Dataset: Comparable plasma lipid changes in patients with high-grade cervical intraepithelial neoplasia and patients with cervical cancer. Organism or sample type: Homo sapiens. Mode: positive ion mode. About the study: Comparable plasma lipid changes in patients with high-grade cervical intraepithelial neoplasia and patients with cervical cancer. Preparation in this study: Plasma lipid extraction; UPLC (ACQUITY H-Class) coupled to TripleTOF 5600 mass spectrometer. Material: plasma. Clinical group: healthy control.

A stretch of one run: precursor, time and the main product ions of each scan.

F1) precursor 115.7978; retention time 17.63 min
++++ (above 50% of base peak): m/z 74.0982
++ (5-20%): m/z 72.0810

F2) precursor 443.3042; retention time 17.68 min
++++ (above 50% of base peak): m/z 443.3077
++ (5-20%): m/z 88.1214, 383.2641, 398.9979

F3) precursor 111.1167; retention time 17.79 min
++++ (above 50% of base peak): m/z 83.0634, 69.0698
+++ (20-50%): m/z 55.0564, 55.0616, 67.9914, 68.0485, 68.0543, 69.0452, 70.0289, 70.0644, 70.0703, 82.0441, 83.0505, 111.1157

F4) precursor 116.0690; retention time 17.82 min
++++ (above 50% of base peak): m/z 74.0981
+ (below 5%): m/z 72.0833

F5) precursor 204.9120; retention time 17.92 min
++++ (above 50% of base peak): m/z 149.0233, 149.0267
+++ (20-50%): m/z 149.0302, 164.9216, 204.9144
++ (5-20%): m/z 204.9104, 164.9179, 164.9270, 62.9834
+ (below 5%): m/z 93.0320, 118.0832

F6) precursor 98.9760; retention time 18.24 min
++++ (above 50% of base peak): m/z 98.9755, 98.9783
++ (5-20%): m/z 54.9871, 54.9913, 58.0718, 80.9777
+ (below 5%): m/z 55.0091, 55.9394, 56.9777, 82.0671

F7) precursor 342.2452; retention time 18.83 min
++++ (above 50% of base peak): m/z 325.2171, 325.2247
+++ (20-50%): m/z 301.1478, 133.0866, 256.9999, 300.2095, 325.2018
++ (5-20%): m/z 88.1177

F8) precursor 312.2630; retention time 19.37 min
++++ (above 50% of base peak): m/z 263.2341, 263.2387, 295.2554, 199.1727, 245.2281, 295.2651, 295.2699
+++ (20-50%): m/z 163.1463, 295.2602
++ (5-20%): m/z 73.0389, 270.1886, 277.1514, 280.2295, 294.3481, 294.7991, 299.9718
